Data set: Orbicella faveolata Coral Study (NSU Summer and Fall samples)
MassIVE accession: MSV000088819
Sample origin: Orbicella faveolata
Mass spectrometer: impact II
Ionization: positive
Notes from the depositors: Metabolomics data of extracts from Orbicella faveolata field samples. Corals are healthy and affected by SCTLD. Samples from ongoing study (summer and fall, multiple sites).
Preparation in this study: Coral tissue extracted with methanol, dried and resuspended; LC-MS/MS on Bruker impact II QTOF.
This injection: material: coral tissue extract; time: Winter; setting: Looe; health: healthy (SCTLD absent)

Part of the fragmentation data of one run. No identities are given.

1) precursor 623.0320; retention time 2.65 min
> 125.9924|173
> 289.9418|170
> 290.9261|178
> 331.9536|308
> 333.9492|159
> 351.9598|265
> 393.9713|416
> 413.9779|272
> 415.9732|198
> 455.9870|291
> 475.9938|273
> 477.9893|509
> 540.0056|746
> 558.0157|262
> 623.0299|1000

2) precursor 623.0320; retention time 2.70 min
> 289.9433|198
> 331.9539|265
> 393.9723|409
> 413.9770|265
> 415.9741|223
> 455.9870|258
> 475.9915|322
> 477.9893|366
> 540.0062|771
> 558.0195|277
> 623.0310|1000

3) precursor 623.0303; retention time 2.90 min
> 125.9912|151
> 289.9434|201
> 331.9537|243
> 393.9722|465
> 413.9775|312
> 415.9743|231
> 455.9875|230
> 475.9950|322
> 477.9882|404
> 540.0064|776
> 558.0181|312
> 623.0309|1000

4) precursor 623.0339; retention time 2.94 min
> 289.9420|160
> 331.9533|209
> 351.9591|205
> 393.9730|347
> 413.9765|264
> 415.9753|170
> 455.9872|297
> 475.9952|311
> 477.9907|459
> 540.0051|844
> 558.0173|251
> 623.0311|1000

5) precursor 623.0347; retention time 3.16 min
> 125.9915|157
> 289.9443|149
> 331.9530|222
> 393.9702|353
> 413.9782|213
> 455.9883|303
> 475.9925|322
> 477.9890|449
> 540.0064|679
> 558.0203|282
> 623.0304|1000

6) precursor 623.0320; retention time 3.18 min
> 125.9916|135
> 289.9438|138
> 331.9528|271
> 393.9701|405
> 413.9774|199
> 415.9720|217
> 455.9876|244
> 475.9944|286
> 477.9896|388
> 540.0052|685
> 558.0157|312
> 623.0302|1000

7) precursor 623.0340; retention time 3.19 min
> 125.9917|162
> 289.9445|177
> 331.9543|311
> 393.9718|349
> 413.9766|242
> 415.9742|177
> 455.9883|305
> 475.9944|270
> 477.9903|407
> 540.0063|766
> 558.0171|254
> 623.0312|1000

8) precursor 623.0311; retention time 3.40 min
> 289.9419|154
> 331.9546|276
> 351.9596|161
> 393.9702|336
> 413.9794|230
> 415.9733|196
> 455.9862|285
> 475.9953|280
> 477.9893|449
> 540.0091|733
> 558.0193|268
> 623.0304|1000

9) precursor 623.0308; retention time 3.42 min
> 125.9911|149
> 289.9427|148
> 331.9538|185
> 393.9695|464
> 413.9750|231
> 415.9714|250
> 455.9868|293
> 475.9919|287
> 477.9901|378
> 540.0059|827
> 558.0155|336
> 623.0316|1000

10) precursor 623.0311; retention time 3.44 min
> 269.9366|125
> 289.9424|140
> 331.9541|184
> 351.9606|150
> 393.9706|347
> 413.9755|209
> 415.9720|177
> 455.9889|178
> 475.9948|287
> 477.9897|317
> 540.0073|571
> 558.0175|232
> 623.0325|1000

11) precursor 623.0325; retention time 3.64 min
> 125.9910|120
> 269.9380|218
> 289.9409|186
> 331.9524|300
> 351.9604|218
> 353.9552|129
> 393.9693|409
> 413.9769|297
> 415.9723|237
> 455.9859|263
> 475.9956|383
> 477.9893|440
> 540.0065|772
> 558.0197|280
> 623.0303|1000

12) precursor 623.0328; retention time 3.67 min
> 125.9925|143
> 269.9366|205
> 331.9554|367
> 351.9634|175
> 393.9709|441
> 413.9760|278
> 455.9869|310
> 475.9909|297
> 477.9903|373
> 540.0073|825
> 558.0128|238
> 623.0314|1000

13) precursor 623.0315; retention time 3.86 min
> 331.9532|262
> 351.9580|144
> 393.9703|340
> 413.9781|218
> 415.9722|210
> 455.9864|261
> 475.9937|341
> 477.9895|339
> 540.0077|705
> 558.0165|355
> 623.0300|1000

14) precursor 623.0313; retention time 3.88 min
> 125.9913|140
> 287.9508|179
> 289.9421|207
> 290.9265|167
> 331.9529|339
> 351.9594|184
> 393.9714|552
> 413.9761|255
> 415.9730|343
> 455.9887|349
> 457.9840|180
> 475.9937|385
> 477.9900|551
> 540.0086|840
> 558.0191|228
> 623.0313|1000

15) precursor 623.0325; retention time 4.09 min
> 289.9422|159
> 331.9530|202
> 393.9706|308
> 413.9751|172
> 455.9884|237
> 475.9942|296
> 477.9902|353
> 540.0070|708
> 558.0178|238
> 623.0330|1000

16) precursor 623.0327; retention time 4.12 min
> 289.9417|193
> 331.9540|229
> 393.9700|327
> 413.9751|217
> 415.9740|240
> 455.9886|139
> 475.9962|309
> 477.9878|413
> 540.0074|739
> 558.0157|215
> 623.0319|1000

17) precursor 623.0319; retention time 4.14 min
> 291.9390|154
> 331.9531|197
> 351.9601|211
> 393.9698|348
> 455.9880|286
> 475.9937|248
> 477.9900|311
> 540.0079|619
> 558.0202|229
> 623.0315|1000

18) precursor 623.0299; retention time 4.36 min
> 331.9532|233
> 393.9707|286
> 413.9750|244
> 455.9869|273
> 477.9889|376
> 540.0056|691
> 558.0143|283
> 623.0306|1000

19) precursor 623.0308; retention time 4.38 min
> 331.9532|351
> 393.9722|426
> 413.9745|327
> 455.9862|273
> 475.9925|300
> 477.9914|354
> 540.0062|729
> 558.0159|246
> 623.0317|1000

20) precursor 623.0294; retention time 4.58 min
> 331.9520|242
> 351.9583|235
> 393.9699|367
> 413.9779|260
> 415.9702|243
> 475.9947|231
> 477.9911|346
> 540.0067|687
> 623.0333|1000

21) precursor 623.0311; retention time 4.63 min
> 331.9540|329
> 351.9597|198
> 393.9694|265
> 413.9807|262
> 475.9926|247
> 477.9898|358
> 540.0054|691
> 558.0173|250
> 623.0298|1000

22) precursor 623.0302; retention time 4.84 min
> 331.9540|283
> 393.9700|440
> 413.9773|288
> 455.9886|259
> 475.9945|436
> 477.9894|716
> 540.0051|779
> 558.0188|370
> 623.0288|1000

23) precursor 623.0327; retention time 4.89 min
> 393.9703|427
> 455.9882|283
> 477.9894|449
> 540.0076|904
> 558.0215|272
> 623.0336|1000

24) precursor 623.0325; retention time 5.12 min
> 331.9519|209
> 393.9710|243
> 455.9893|267
> 477.9914|303
> 540.0073|753
> 558.0170|233
> 623.0316|1000

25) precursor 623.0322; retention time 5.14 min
> 331.9542|250
> 393.9713|321
> 415.9728|249
> 455.9872|255
> 475.9938|333
> 477.9884|312
> 540.0062|737
> 558.0167|284
> 623.0292|1000

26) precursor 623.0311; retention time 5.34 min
> 331.9543|227
> 393.9709|401
> 455.9868|258
> 475.9954|273
> 477.9914|398
> 540.0074|659
> 623.0314|1000

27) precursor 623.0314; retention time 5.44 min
> 331.9530|245
> 393.9698|351
> 455.9878|323
> 477.9906|356
> 540.0056|682
> 623.0307|1000

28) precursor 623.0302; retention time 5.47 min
> 331.9520|273
> 393.9700|375
> 477.9882|361
> 540.0073|663
> 623.0317|1000

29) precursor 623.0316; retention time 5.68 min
> 289.9408|281
> 393.9689|338
> 455.9892|304
> 477.9876|394
> 540.0057|822
> 623.0319|1000

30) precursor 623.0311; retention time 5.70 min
> 393.9697|467
> 413.9764|226
> 455.9865|248
> 477.9889|383
> 540.0046|598
> 623.0300|1000

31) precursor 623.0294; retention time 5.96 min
> 393.9697|333
> 455.9876|249
> 477.9872|251
> 540.0061|692
> 558.0178|280
> 623.0305|1000

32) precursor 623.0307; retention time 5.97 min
> 393.9706|410
> 477.9909|374
> 540.0063|751
> 558.0123|275
> 623.0323|1000

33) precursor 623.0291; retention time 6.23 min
> 331.9532|235
> 393.9720|307
> 413.9757|219
> 415.9705|227
> 477.9876|386
> 540.0038|740
> 558.0179|279
> 623.0313|1000

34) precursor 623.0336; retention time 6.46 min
> 393.9710|389
> 455.9868|260
> 477.9891|351
> 540.0043|703
> 558.0165|283
> 623.0309|1000

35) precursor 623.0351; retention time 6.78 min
> 393.9684|338
> 413.9781|287
> 477.9882|464
> 540.0064|667
> 623.0327|1000

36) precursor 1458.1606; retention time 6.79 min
> 1451.8267|79
> 1452.1512|102
> 1452.8232|60
> 1458.1603|1000

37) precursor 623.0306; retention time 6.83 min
> 393.9703|359
> 415.9728|253
> 477.9914|379
> 540.0059|648
> 623.0312|1000

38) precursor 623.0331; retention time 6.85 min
> 331.9524|336
> 393.9684|347
> 413.9737|291
> 475.9954|295
> 477.9905|372
> 540.0045|724
> 623.0311|1000

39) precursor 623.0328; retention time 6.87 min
> 331.9541|354
> 393.9706|368
> 475.9903|353
> 477.9912|432
> 540.0071|733
> 623.0300|1000

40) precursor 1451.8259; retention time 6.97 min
> 120.0825|160
> 136.0755|162
> 1451.8242|1000

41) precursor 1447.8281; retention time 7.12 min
> 136.0742|68
> 1441.1666|97
> 1441.8191|94
> 1447.8269|1000

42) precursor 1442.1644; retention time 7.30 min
> 120.0805|47
> 136.0754|58
> 1442.1646|1000

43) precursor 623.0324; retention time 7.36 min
> 393.9690|302
> 477.9907|328
> 540.0052|826
> 623.0318|1000

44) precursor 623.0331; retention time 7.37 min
> 455.9863|415
> 477.9889|354
> 540.0043|862
> 558.0143|410
> 623.0316|1000

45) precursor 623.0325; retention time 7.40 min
> 289.9418|279
> 393.9678|377
> 477.9912|399
> 540.0083|677
> 623.0311|1000

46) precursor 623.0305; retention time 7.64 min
> 393.9712|310
> 413.9766|273
> 477.9915|405
> 540.0069|744
> 623.0308|1000

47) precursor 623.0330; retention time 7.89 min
> 393.9703|361
> 413.9768|319
> 477.9887|307
> 540.0051|722
> 623.0331|1000

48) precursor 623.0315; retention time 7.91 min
> 331.9529|307
> 393.9698|273
> 475.9929|292
> 477.9865|307
> 540.0059|588
> 558.0176|289
> 623.0282|1000

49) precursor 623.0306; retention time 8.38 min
> 331.9525|253
> 393.9727|376
> 455.9836|268
> 475.9948|280
> 477.9888|366
> 540.0065|757
> 623.0300|1000

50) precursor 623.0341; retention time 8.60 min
> 477.9898|397
> 540.0083|605
> 558.0173|235
> 623.0340|1000

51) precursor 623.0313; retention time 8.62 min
> 331.9526|351
> 393.9720|480
> 540.0071|756
> 623.0329|1000

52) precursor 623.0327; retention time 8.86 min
> 331.9553|443
> 393.9698|486
> 413.9792|354
> 475.9937|368
> 477.9905|447
> 540.0080|924
> 623.0321|1000

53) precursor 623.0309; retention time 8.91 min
> 393.9690|382
> 477.9912|469
> 540.0063|768
> 623.0311|1000

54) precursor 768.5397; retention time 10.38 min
> 184.0726|37
> 376.2586|1000
> 377.2609|236
> 393.2844|360
> 394.2859|83
> 398.2404|779

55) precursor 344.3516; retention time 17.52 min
> 74.0604|226
> 344.3519|1000

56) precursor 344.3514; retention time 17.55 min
> 74.0602|326
> 344.3521|1000

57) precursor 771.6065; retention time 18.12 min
> 86.0966|47
> 124.9997|39
> 184.0728|1000
> 185.0760|108
> 768.5861|93
> 769.5903|109

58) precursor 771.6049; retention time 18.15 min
> 86.0965|47
> 124.9996|39
> 184.0728|1000
> 185.0760|105
> 768.5859|96
> 769.5903|112

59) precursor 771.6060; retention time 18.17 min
> 86.0966|46
> 124.9997|41
> 184.0729|1000
> 185.0761|115
> 768.5861|95
> 769.5905|107

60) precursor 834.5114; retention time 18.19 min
> 184.0728|1000
> 185.0765|51
> 277.1797|264
> 278.1830|50
> 617.4766|134
> 618.4796|51
> 649.5021|53
> 832.5789|42
> 834.5103|265

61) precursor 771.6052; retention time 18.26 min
> 86.0965|45
> 124.9995|39
> 184.0726|1000
> 185.0759|117
> 186.0770|31
> 768.5850|98
> 769.5892|107

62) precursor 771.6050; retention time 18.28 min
> 86.0966|44
> 124.9996|44
> 184.0728|1000
> 185.0759|108
> 768.5851|99
> 769.5895|116

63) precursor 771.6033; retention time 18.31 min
> 86.0968|53
> 124.9999|43
> 184.0734|1000
> 185.0766|114
> 186.0782|32
> 768.5886|94
> 769.5925|106
